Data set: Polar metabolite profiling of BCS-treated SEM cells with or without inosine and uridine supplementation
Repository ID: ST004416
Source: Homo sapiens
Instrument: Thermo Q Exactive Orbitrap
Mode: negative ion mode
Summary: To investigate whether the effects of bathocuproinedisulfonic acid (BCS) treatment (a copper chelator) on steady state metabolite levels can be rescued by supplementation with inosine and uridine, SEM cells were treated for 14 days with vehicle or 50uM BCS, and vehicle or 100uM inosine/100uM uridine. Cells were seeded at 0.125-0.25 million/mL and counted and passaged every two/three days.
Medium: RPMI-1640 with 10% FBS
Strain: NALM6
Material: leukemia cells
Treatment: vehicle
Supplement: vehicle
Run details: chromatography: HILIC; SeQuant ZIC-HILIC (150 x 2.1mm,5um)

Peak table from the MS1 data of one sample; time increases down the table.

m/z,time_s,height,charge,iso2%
196.026,96,2.9e4,-,-
279.233,96,2.6e4,-,-
251.096,96,2.4e4,-,-
132.058,98,1.0e5,-,-
148.053,98,5.6e4,-,-
130.042,98,4.1e4,-,-
163.063,98,4.0e4,-,-
121.053,98,3.8e4,-,-
215.129,98,2.9e4,-,-
168.051,98,2.6e4,-,-
210.973,98,2.4e4,-,-
170.083,98,2.2e4,-,-
273.976,100,3.1e4,-,-
177.041,100,3.1e4,-,-
227.129,100,3.1e4,-,-
153.993,101,2.4e4,-,-
80.965,102,1.5e6,-,-
112.989,102,1.0e5,-,-
201.078,102,3.0e4,-,-
94.984,102,2.7e4,-,-
790.941,103,6.9e4,-,-
179.996,103,3.6e4,-,-
341.207,103,3.3e4,-,-
164.000,103,3.2e4,-,-
97.041,103,3.1e4,-,-
707.144,104,1.0e5,-,-
410.996,104,8.8e4,-,-
638.958,104,5.6e4,-,-
173.119,104,4.5e4,-,-
189.005,104,4.1e4,-,-
293.140,104,4.0e4,-,-
722.162,105,7.5e4,-,-
773.539,107,5.8e5,-,-
820.526,107,3.1e5,1,-
793.506,107,1.6e5,-,-
332.174,107,1.4e5,-,-
814.560,107,9.2e4,-,-
338.973,107,7.4e4,-,-
769.507,107,6.7e4,-,-
325.166,107,6.6e4,-,-
907.537,107,6.1e4,-,-
534.302,108,3.2e5,-,-
745.505,108,3.2e5,-,-
473.282,108,3.1e5,-,-
465.304,108,1.3e5,-,-
762.521,108,1.1e5,-,-
719.490,108,1.1e5,-,-
747.521,109,1.3e6,1,-
138.021,109,9.8e5,-,-
771.523,109,2.1e5,-,-
807.509,109,1.4e5,-,-
654.304,110,1.7e6,1,-
484.305,110,9.9e5,1,-
151.982,110,4.3e5,-,-
328.286,110,3.2e5,-,-
786.533,111,1.4e6,-,-
281.249,111,1.2e6,-,-
812.548,111,9.0e5,-,-
819.522,111,7.3e5,-,-
865.508,111,4.3e5,-,-
626.273,111,3.6e5,-,-
784.517,111,2.6e5,-,-
766.545,112,1.4e6,-,-
883.539,112,1.3e6,1,-
265.148,112,1.2e6,-,-
749.193,112,1.1e6,1,-
834.531,112,1.1e6,-,-
746.514,112,5.7e5,-,-
857.524,112,5.2e5,-,-
253.217,112,4.3e5,-,-
85.004,112,4.3e5,-,-
804.581,112,3.3e5,-,-
94.995,112,3.1e5,-,-
80.965,114,1.8e6,-,-
530.035,114,1.5e6,-,-
861.555,114,1.5e6,1,-
135.031,114,1.3e6,-,-
152.986,114,1.3e6,-,-
229.017,114,7.5e5,-,-
723.519,114,4.7e5,-,-
763.209,114,4.3e5,-,-
268.983,114,4.2e5,-,-
108.004,114,4.1e5,-,-
106.996,114,4.0e5,-,-
776.555,114,3.8e5,-,-
332.993,114,3.7e5,-,-
228.023,115,1.2e6,-,-
251.096,115,1.2e6,-,-
241.218,115,9.0e5,-,-
279.160,115,7.0e5,-,-
485.050,115,6.9e5,-,-
423.234,115,6.8e5,-,-
764.528,115,6.8e5,-,-
689.155,115,5.5e5,-,-
438.991,115,5.4e5,-,-
818.559,116,1.4e6,1,-
763.565,116,1.0e6,1,-
185.970,116,8.5e5,-,-
767.547,116,8.2e5,1,-
864.574,116,7.7e5,-,-
787.536,116,5.7e5,-,-
954.045,116,4.9e5,-,-
421.037,116,4.0e5,-,-
835.537,117,1.2e6,1,-
844.576,117,6.8e5,-,-
334.001,117,6.3e5,-,-
750.549,117,6.3e5,-,-
870.591,117,5.5e5,-,-
230.995,117,3.4e5,-,-
760.518,118,1.4e6,1,-
154.986,118,1.0e6,-,-
350.015,118,9.9e5,-,-
722.516,118,8.7e5,-,-
833.522,118,5.1e5,-,-
277.991,118,4.5e5,-,-
152.986,119,1.7e6,-,-
863.569,119,1.3e6,-,-
810.532,119,7.9e5,-,-
506.978,119,7.8e5,-,-
94.336,119,5.5e5,-,-
482.254,119,5.3e5,-,-
363.978,119,5.0e5,-,-
789.553,120,1.5e6,-,-
426.987,120,1.3e6,-,-
847.595,120,1.3e6,-,-
382.998,120,1.2e6,-,-
366.982,120,1.2e6,-,-
94.753,120,1.2e6,-,-
108.004,120,1.0e6,-,-
154.998,120,9.7e5,-,-
337.013,120,8.0e5,-,-
110.992,120,7.1e5,-,-
849.610,120,5.3e5,-,-
214.001,120,3.4e5,-,-
305.019,122,1.5e6,-,-
257.989,122,1.4e6,-,-
168.967,122,1.3e6,-,-
318.998,122,1.3e6,-,-
105.752,122,1.2e6,-,-
290.990,122,1.2e6,-,-
888.572,122,1.0e6,-,-
227.017,122,6.3e5,-,-
794.554,122,5.5e5,-,-
778.565,122,5.4e5,-,-
375.249,122,5.3e5,-,-
200.998,122,5.2e5,-,-
225.011,122,4.8e5,-,-
199.171,123,1.3e6,-,-
150.016,123,7.5e5,-,-
289.024,123,6.9e5,-,-
353.975,123,6.7e5,-,-
181.017,123,6.3e5,-,-
271.228,123,5.8e5,-,-
270.207,123,4.6e5,-,-
303.016,123,4.5e5,-,-
154.964,123,4.4e5,-,-
154.995,123,3.9e5,-,-
81.046,123,3.9e5,-,-
183.013,123,2.9e5,-,-
94.113,124,1.6e6,-,-
878.977,124,1.3e6,-,-
336.021,124,1.3e6,-,-
210.041,124,1.2e6,-,-
124.000,124,1.2e6,-,-
547.963,124,1.2e6,-,-
179.018,124,1.1e6,-,-
735.175,124,9.8e5,1,-
351.005,124,8.2e5,-,-
248.080,124,8.2e5,-,-
122.992,124,6.9e5,-,-
498.289,124,6.4e5,-,-
332.993,124,6.2e5,-,-
675.103,124,6.1e5,-,-
742.542,124,5.4e5,-,-
775.553,124,4.7e5,-,-
394.006,124,4.6e5,-,-
94.335,124,4.5e5,-,-
153.990,124,3.9e5,-,-
868.576,124,3.7e5,-,-
182.029,124,3.3e5,-,-
848.606,125,1.6e6,-,-
228.023,125,1.2e6,-,-
171.140,125,1.1e6,-,-
153.993,125,1.1e6,-,-
258.008,125,8.4e5,-,-
549.959,125,7.6e5,-,-
274.003,125,7.2e5,-,-
213.187,125,6.1e5,-,-
447.135,125,6.0e5,-,-
229.987,125,5.3e5,-,-
284.260,125,4.8e5,-,-
744.557,125,4.6e5,-,-
321.002,125,3.8e5,-,-
195.013,125,3.6e5,-,-
109.042,126,9.4e5,-,-
365.992,126,9.3e5,-,-
806.595,126,4.9e5,-,-
205.160,127,1.2e6,-,-
422.771,127,7.1e5,-,-
289.102,127,6.4e5,-,-
798.252,127,6.1e5,-,-
269.131,127,4.8e5,-,-
842.561,127,3.7e5,-,-
253.217,127,3.6e5,-,-
185.156,128,3.7e5,-,-
717.394,128,3.6e5,-,-
177.093,130,4.4e5,-,-
269.139,130,3.9e5,-,-
768.555,130,2.9e5,-,-
333.091,131,1.7e6,-,-
153.993,131,7.1e5,-,-
221.082,131,4.7e5,-,-
201.114,131,4.0e5,-,-
584.357,131,3.7e5,-,-
225.928,131,2.5e5,-,-
197.982,131,2.3e5,-,-
787.537,131,2.3e5,-,-
423.222,132,6.7e5,-,-
379.198,132,5.3e5,-,-
99.009,132,3.7e5,-,-
316.011,132,2.3e5,-,-
212.076,133,1.3e6,-,-
135.031,133,9.5e5,-,-
236.039,133,4.1e5,-,-
763.207,133,3.2e5,-,-
775.552,133,2.2e5,-,-
185.119,134,3.2e5,-,-
129.094,135,1.4e6,-,-
171.104,135,9.2e5,-,-
438.991,135,5.7e5,-,-
165.042,135,4.0e5,-,-
226.182,135,3.7e5,-,-
815.031,135,1.8e5,-,-
213.114,135,1.7e5,-,-
164.019,135,1.5e5,-,-
214.146,136,1.6e6,-,-
173.119,136,5.0e5,-,-
258.171,136,4.6e5,-,-
256.156,136,3.5e5,-,-
94.995,136,2.5e5,-,-
257.140,136,2.4e5,-,-
313.165,136,2.2e5,-,-
327.180,136,2.0e5,-,-
213.079,136,1.9e5,-,-
177.032,136,1.6e5,-,-
237.125,136,1.6e5,-,-
241.145,138,8.0e5,-,-
241.085,138,4.0e5,-,-
169.009,138,3.2e5,-,-
183.104,138,3.2e5,-,-
199.098,138,2.6e5,-,-
163.078,138,2.5e5,-,-
179.057,138,2.0e5,-,-
96.977,138,2.0e5,-,-
391.023,138,1.9e5,-,-
134.049,138,1.9e5,-,-
394.978,138,1.8e5,-,-
872.607,138,1.8e5,-,-
115.078,139,1.1e6,-,-
135.031,139,1.1e6,-,-
129.021,139,4.7e5,-,-
228.023,139,4.4e5,-,-
243.160,139,4.1e5,-,-
157.088,139,3.5e5,-,-
85.004,139,2.9e5,-,-
745.560,139,1.7e5,-,-
86.025,139,1.5e5,-,-
485.992,140,5.0e5,-,-
379.202,140,4.8e5,-,-
790.529,140,2.8e5,-,-
884.542,140,2.1e5,-,-
714.512,140,1.6e5,-,-
127.005,140,1.6e5,-,-
819.525,140,1.5e5,-,-
723.519,141,3.9e5,-,-
743.544,141,2.2e5,-,-
192.013,142,1.7e6,1,-
277.029,142,1.3e6,-,-
126.997,142,5.2e5,-,-
503.980,142,4.4e5,-,-
202.109,142,3.4e5,-,-
143.981,142,2.9e5,-,-
207.013,142,2.9e5,-,-
870.590,142,2.7e5,-,-
197.013,142,2.6e5,-,-
191.021,142,2.4e5,-,-
100.986,142,1.6e5,-,-
161.037,143,1.6e6,1,-
279.992,143,8.9e5,-,-
560.993,143,4.9e5,-,-
127.986,143,3.7e5,-,-
176.036,143,2.8e5,-,-
490.880,143,2.1e5,-,-
749.536,143,1.7e5,-,-
153.032,143,1.7e5,-,-
125.989,145,1.3e6,-,-
206.005,145,5.0e5,-,-
153.024,145,2.5e5,-,-
776.556,145,2.0e5,-,-
141.984,146,6.9e5,-,-
623.981,146,5.1e5,-,-
625.979,146,2.9e5,-,-
232.024,146,2.1e5,-,-
197.083,146,2.1e5,-,-
128.994,146,1.7e5,-,-
192.068,147,4.5e5,-,-
200.130,147,3.6e5,-,-
241.120,147,3.0e5,-,-
154.997,147,2.2e5,-,-
143.073,147,2.2e5,-,-
278.032,147,2.2e5,-,-
185.083,148,3.0e5,-,-
136.042,148,2.8e5,-,-
187.062,148,2.6e5,-,-
169.088,148,2.2e5,-,-
765.532,148,2.0e5,-,-
288.016,148,1.8e5,-,-
316.011,148,1.6e5,-,-
253.218,148,1.5e5,-,-
243.011,148,1.1e5,-,-
226.007,149,4.0e5,-,-
842.560,149,3.0e5,-,-
137.026,149,2.9e5,-,-
379.197,149,2.7e5,-,-
171.068,149,2.6e5,-,-
199.008,149,2.4e5,-,-
96.009,149,2.1e5,-,-
219.176,149,1.6e5,-,-
422.771,150,2.9e5,-,-
378.817,150,2.1e5,-,-
115.005,150,1.7e5,-,-
135.031,151,1.1e6,-,-
832.987,151,8.0e5,-,-
379.039,151,6.4e5,-,-
423.227,151,5.1e5,-,-
175.026,151,5.0e5,-,-
213.965,151,4.3e5,-,-
422.941,151,3.1e5,-,-
378.959,151,2.9e5,-,-
212.998,151,1.9e5,-,-
277.991,151,1.9e5,-,-
269.139,151,1.8e5,-,-
751.553,151,1.7e5,-,-
94.337,151,1.5e5,-,-
285.207,151,1.4e5,-,-
156.014,151,1.2e5,-,-
648.983,153,1.1e6,1,-
381.981,153,9.6e5,-,-
153.993,153,4.5e5,-,-
228.023,153,4.0e5,-,-
96.970,153,3.1e5,-,-
211.098,153,2.9e5,-,-
750.195,153,2.8e5,-,-
375.249,153,2.4e5,-,-
379.209,153,2.1e5,-,-
736.177,153,2.0e5,-,-
327.180,153,1.4e5,-,-
95.014,153,1.1e5,-,-
182.988,154,3.8e5,-,-
71.890,154,3.2e5,-,-
101.061,154,2.9e5,-,-
774.547,154,2.0e5,-,-
227.129,154,2.0e5,-,-
426.952,154,1.6e5,-,-
313.165,154,1.6e5,-,-
151.041,154,1.3e5,-,-
89.024,155,4.9e5,-,-
93.035,155,1.4e5,-,-
872.605,155,1.4e5,-,-
871.595,155,1.3e5,-,-
157.052,156,1.6e5,-,-
738.510,156,1.5e5,-,-
186.114,157,8.9e5,-,-
149.999,157,7.0e5,-,-
170.003,157,4.7e5,-,-
172.000,157,2.5e5,-,-
105.020,157,2.0e5,-,-
213.187,157,2.0e5,-,-
88.988,157,1.7e5,-,-
178.052,157,1.6e5,-,-
132.869,157,1.2e5,-,-
147.021,158,6.2e5,-,-
115.041,158,4.3e5,-,-
413.942,158,3.0e5,-,-
96.977,158,1.9e5,-,-
158.083,158,1.3e5,-,-
484.305,158,9.5e4,-,-
393.981,160,1.1e5,-,-
533.992,160,1.1e5,-,-
446.971,161,7.8e5,-,-
180.989,161,6.8e5,-,-
185.119,161,1.6e5,-,-
368.966,161,1.4e5,-,-
229.036,161,1.1e5,-,-
184.992,161,1.0e5,-,-
397.947,162,8.1e5,1,-
152.972,162,4.0e5,-,-
310.003,162,2.0e5,-,-
473.282,162,1.7e5,-,-
448.307,162,1.4e5,-,-
